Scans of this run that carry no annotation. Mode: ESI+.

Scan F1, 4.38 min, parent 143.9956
81.5195:43 84.9573:93 90.5245:100 99.5296:66 104.0075:36 111.5414:43 133.5688:58 143.9969:49

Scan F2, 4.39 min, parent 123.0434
79.0184:54 82.0256:27 88.0238:100 88.0375:39 90.9942:7 97.0266:72 98.0299:7 100.0326:75 102.0317:26 104.0055:18 111.0443:36 123.0444:19

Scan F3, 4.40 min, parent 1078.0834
154.0956:11 157.0407:19 157.0841:100 158.0868:15 159.0982:8 168.0368:16 194.1156:13 337.0990:12 461.0353:14 485.0299:8 509.7544:11 514.1896:15 565.1418:16 568.6918:24 617.2851:16 651.7748:14 657.9915:14 674.6329:7 676.9429:8 726.9718:8 741.8408:16 741.9112:14 771.1635:20 774.8113:15 792.9783:13 835.0258:15 866.8381:9 870.9811:16 945.0004:13 978.7242:9 991.5279:10 993.3566:9 1020.7482:17 1020.9197:13 1034.0402:12 1054.9594:11

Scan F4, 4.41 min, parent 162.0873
110.0223:100 115.9812:27 125.9829:76 134.0656:65 139.9792:86

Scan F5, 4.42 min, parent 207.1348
96.0831:7 109.1005:15 143.9948:14 165.1349:15 178.9680:13 197.9176:10 201.9795:12 207.1364:100

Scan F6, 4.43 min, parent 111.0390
79.0180:66 87.0034:53 88.0207:40 89.0158:50 96.0103:92 97.0259:100 99.0147:57 99.0303:50 100.0160:20 101.0125:64

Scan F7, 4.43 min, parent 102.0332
79.0174:100 84.9610:32 88.0263:61 89.0195:10 97.0263:46 100.0339:45

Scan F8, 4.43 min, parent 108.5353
77.9981:49 89.5060:28 96.0071:61 97.5129:43 98.0141:17 98.5114:100 106.5388:38

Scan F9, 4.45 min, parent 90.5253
79.0163:46 88.0226:100

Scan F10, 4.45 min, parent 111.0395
97.0283:100 98.0161:94 100.9826:22

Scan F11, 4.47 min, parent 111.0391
79.0181:38 87.0051:39 88.0208:53 99.0119:100 99.9465:20 100.0280:33 107.0237:47

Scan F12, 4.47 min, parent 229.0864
85.0656:19 94.0673:17 105.0361:37 109.1001:18 111.8630:11 136.0085:22 137.8276:17 151.0380:35 151.1168:8 152.0420:22 152.1352:4 163.9671:25 169.9831:20 176.1497:16 184.0327:19 187.1172:20 194.8505:17 196.0595:15 197.1773:5 200.9724:16 206.0715:15 208.0769:22 211.0959:29 219.0606:25 229.0883:100

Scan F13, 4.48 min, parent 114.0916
113.9478:11 114.0912:100 114.5024:17

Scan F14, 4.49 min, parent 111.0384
87.0036:56 88.0216:100 91.0266:94 96.0092:86 97.0287:79 98.0123:23 99.0105:96 99.9545:86 105.0096:79 108.0235:79

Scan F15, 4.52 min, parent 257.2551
133.0158:36 141.1003:20 169.9779:25 173.0474:31 177.0188:32 182.9743:33 194.9865:11 199.0886:25 212.1999:100 215.0832:27 224.9729:35 225.0326:19

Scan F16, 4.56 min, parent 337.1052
158.1944:21 192.7803:20 193.0536:18 214.1395:18 261.7329:22 267.8663:21 277.1433:18 293.0864:21 295.1832:20 309.0803:21 314.9268:25 319.1923:17 320.2516:21 320.2836:17 334.9456:11 335.1785:13 337.1056:100

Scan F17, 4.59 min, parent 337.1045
82.9446:16 109.0548:17 132.9860:27 167.0951:7 214.1395:9 235.9666:16 238.9319:19 268.0551:13 277.7725:21 296.1814:11 298.2412:8 331.1797:9 332.2260:20 333.0056:16 335.3022:15 337.1056:100

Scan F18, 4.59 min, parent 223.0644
149.0612:44 149.0952:37 159.9621:35 170.0141:58 191.0013:31 207.0360:100 209.0113:68 210.1639:26 223.0626:75

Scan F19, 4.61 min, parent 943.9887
125.1299:22 136.0734:22 218.0819:17 294.1800:18 309.1433:12 322.1079:10 376.8568:15 377.0034:16 388.8055:15 397.8657:13 425.3295:14 508.9294:13 598.7665:8 622.9341:19 631.0530:19 638.0187:10 648.6934:18 654.8089:11 661.5155:9 697.2975:9 706.9954:13 750.9224:12 758.0429:15 787.2681:19 790.0037:21 790.9986:6 795.3320:9 798.0647:19 818.7802:19 821.2736:5 821.4788:7 821.7808:5 846.0638:15 846.3356:20 849.1197:13 943.9893:100

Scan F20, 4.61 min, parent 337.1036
83.0860:17 174.0242:27 192.8135:3 199.0717:22 205.0141:22 231.9226:25 277.2030:26 278.1870:21 279.8539:21 295.0843:23 295.1663:16 295.1970:10 296.9278:21 303.2367:26 313.2182:25 318.9261:12 320.0916:18 320.9565:24 331.2196:7 333.1290:9 335.2004:14 337.1071:100

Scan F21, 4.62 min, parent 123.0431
79.0163:57 79.8757:24 88.0238:69 91.0233:49 95.0493:35 101.9619:40 111.9302:12 123.0438:100

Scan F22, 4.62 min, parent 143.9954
84.9620:35 121.9613:36 122.0195:100 125.9874:46 126.0544:36 126.9891:42 140.0278:31 143.9938:58

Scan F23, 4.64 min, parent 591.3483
154.9656:13 177.0426:23 179.0852:29 180.8320:17 200.0237:18 233.1351:19 257.1413:16 278.1883:100 279.1891:13 303.9433:10 323.1469:11 339.0073:14 435.1372:17 453.1812:19 481.7348:15 499.3549:8 501.2358:6 529.3199:13 531.9944:15 539.2545:15 554.1330:10

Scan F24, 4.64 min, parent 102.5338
79.0212:51 88.0229:100 89.9580:13 90.0202:6 92.0383:7 97.0295:35 100.0360:29

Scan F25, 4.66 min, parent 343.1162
95.0842:25 142.9387:27 142.9577:28 158.9028:24 163.0748:81 192.1818:21 212.9804:27 213.2067:20 255.0607:14 257.0999:35 259.1306:31 283.1092:7 289.6829:34 296.2157:25 301.1735:28 318.9154:27 323.1219:27 323.1684:24 326.0912:23 327.1654:18 339.9084:10 341.2842:18 343.1156:100

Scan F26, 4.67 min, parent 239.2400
84.0856:33 93.0711:97 140.1455:88 180.9711:100 186.9350:75 215.0190:58

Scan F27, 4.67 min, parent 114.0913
104.9505:23 114.0911:100

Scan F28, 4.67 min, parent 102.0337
79.0166:32 84.0109:15 84.9574:10 88.0243:100 91.0246:24 97.0267:23 100.0300:24

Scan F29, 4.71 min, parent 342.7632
106.0367:7 129.0532:8 148.1500:9 154.1608:16 155.1661:10 163.0797:9 190.0739:6 214.0726:6 224.1312:20 225.1339:6 233.1200:6 234.1836:7 234.2931:7 235.1681:26 235.2770:8 242.0240:8 242.1432:23 243.8366:8 244.1759:41 244.2808:6 246.1399:7 254.1476:10 255.1496:6 260.1547:19 264.2283:6 272.1517:39 272.2440:7 278.1713:12 279.1659:15 290.1634:14 292.1479:7 300.1518:12 315.1775:6 318.1616:13 329.0271:6 342.7654:100

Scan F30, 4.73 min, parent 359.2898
104.0704:17 142.9505:14 160.0974:100 161.0991:22 163.0722:14 165.1248:17 191.1442:11 192.0385:13 224.1417:13 238.1797:18 242.1353:16 243.1448:20 256.2304:9 256.9883:13 260.1562:11 263.2242:16 272.1784:13 279.2290:15 288.1251:12 290.1736:21 294.8964:13 300.1497:17 318.1601:14 340.2884:20 341.2915:8

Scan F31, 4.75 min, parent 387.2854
123.1188:7 126.0968:6 183.1679:9 191.9586:5 215.1384:8 225.9160:7 235.9452:10 240.2327:100 240.2828:10 240.8378:7 241.1341:6 241.2350:30 242.2250:8 247.0007:4 253.0138:7 264.2314:5 266.2420:5 282.2471:5 282.2764:4 284.2592:8 287.0362:5 307.1889:9 316.8737:7 335.8958:5 360.8260:4 367.2856:8 377.2349:4 385.1801:7 387.2849:8

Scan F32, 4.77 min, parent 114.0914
110.0662:10 114.0911:100

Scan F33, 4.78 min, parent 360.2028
98.0654:34 133.0869:41 151.0972:32 163.0735:55 217.0351:45 233.0745:45 240.0980:32 256.9915:40 263.2229:100 264.2283:35 267.2843:21 289.9232:30 298.8664:45 300.1635:25 301.1528:40 303.1086:28 321.1844:20 326.1989:31 329.1678:49 341.3026:47 360.2033:38

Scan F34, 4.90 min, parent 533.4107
240.2318:97 240.2593:8 241.2358:22 278.1781:7 285.2907:7 287.1607:8 308.1810:7 314.2039:8 335.2309:7 336.1873:7 341.2583:7 351.2309:7 353.2546:8 355.2640:13 362.2690:27 362.7636:34 364.3995:8 364.7867:12 373.2645:8 381.2420:30 382.2470:15 382.3526:8 399.2527:16 400.2601:10 401.2572:8 403.2685:7 405.2751:10 417.2565:8 418.2782:9 470.3361:7 480.4962:7 481.5339:9 484.3088:19 511.0121:10 519.4684:7 533.4113:100

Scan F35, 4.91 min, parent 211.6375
82.0220:14 133.0983:17 143.1216:19 149.0601:17 149.1339:18 151.0385:10 151.1118:23 170.9588:19 175.1378:8 178.0358:13 181.0030:13 185.0398:8 188.8860:17 192.1210:15 195.1196:12 200.1302:100 200.9524:4 201.1497:21 201.9315:4 209.1370:49

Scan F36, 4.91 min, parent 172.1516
88.0133:22 100.0776:21 114.0909:55 128.1062:30 131.9974:8 132.0134:26 132.9653:23 142.1245:22 150.0189:34 156.1407:39 157.1484:27 170.1562:27 172.1511:100

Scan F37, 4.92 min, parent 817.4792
126.0498:9 235.0664:7 240.2342:17 241.2327:8 241.2543:8 248.1986:6 262.2118:17 263.2141:8 268.0745:11 285.1228:10 299.3028:7 307.2695:20 308.2773:8 314.2038:6 343.2921:6 344.3057:7 362.7732:10 365.2195:6 365.2766:100 365.3586:6 366.2796:34 367.2769:6 368.6620:6 399.2593:8 469.1941:7 475.1937:18 477.1899:8 478.7154:6 483.2540:7 484.2947:7 493.1855:7 579.3560:7 723.5176:8 762.1308:8 808.4422:6 817.4821:61

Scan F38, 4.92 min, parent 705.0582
120.1326:18 126.0521:19 240.2357:13 242.1488:42 262.2122:27 262.9048:22 307.2757:18 309.0207:22 337.1611:20 355.2773:12 358.8196:19 363.7204:15 365.2753:100 365.3481:19 366.2708:18 377.1575:15 381.2383:16 387.2153:18 417.7438:14 450.9618:15 462.2099:13 475.1900:12 479.8078:14 498.1159:18 504.2799:14 523.0266:12 548.2844:18 573.1997:15 576.9755:15 605.1191:18 619.1733:15 624.1746:12 639.0881:13 651.6175:13 666.6583:14 680.6981:16

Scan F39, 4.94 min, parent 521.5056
87.0443:7 240.0857:6 314.2147:5 319.0823:6 327.1223:5 333.1000:7 346.1677:5 352.2080:7 371.2510:6 396.2455:8 399.2714:10 400.2729:5 415.2560:14 417.2081:7 419.2245:8 420.1735:5 425.2703:4 439.2660:8 440.2602:5 441.3632:6 453.9476:4 465.0012:8 489.4844:8 492.1534:9 498.4714:4 498.9952:9 503.2229:6 505.2138:5 507.5087:9 508.0194:5 508.5034:6 517.6534:7 519.2218:100 519.2875:6 519.3646:5

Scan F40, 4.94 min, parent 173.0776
86.0954:53 88.0712:42 97.9925:76 100.0757:100 123.9098:71 129.1105:56 131.1606:83 131.9335:47 136.9887:87 146.1028:72 149.0273:67 150.0173:76 162.0305:71 163.0291:41

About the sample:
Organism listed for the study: Homo sapiens
MS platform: maXis
Preparation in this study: Products extracted in 50:50 ethanol/water, dried, resuspended with internal standards (fluconazole, amitriptyline); UPLC C18 column, maXis Q-TOF, positive ESI, data-dependent MS/MS, m/z 80-2000.
Material: personal beauty product
Method: UPLC-Q-TOF maXis positive mode
Dataset: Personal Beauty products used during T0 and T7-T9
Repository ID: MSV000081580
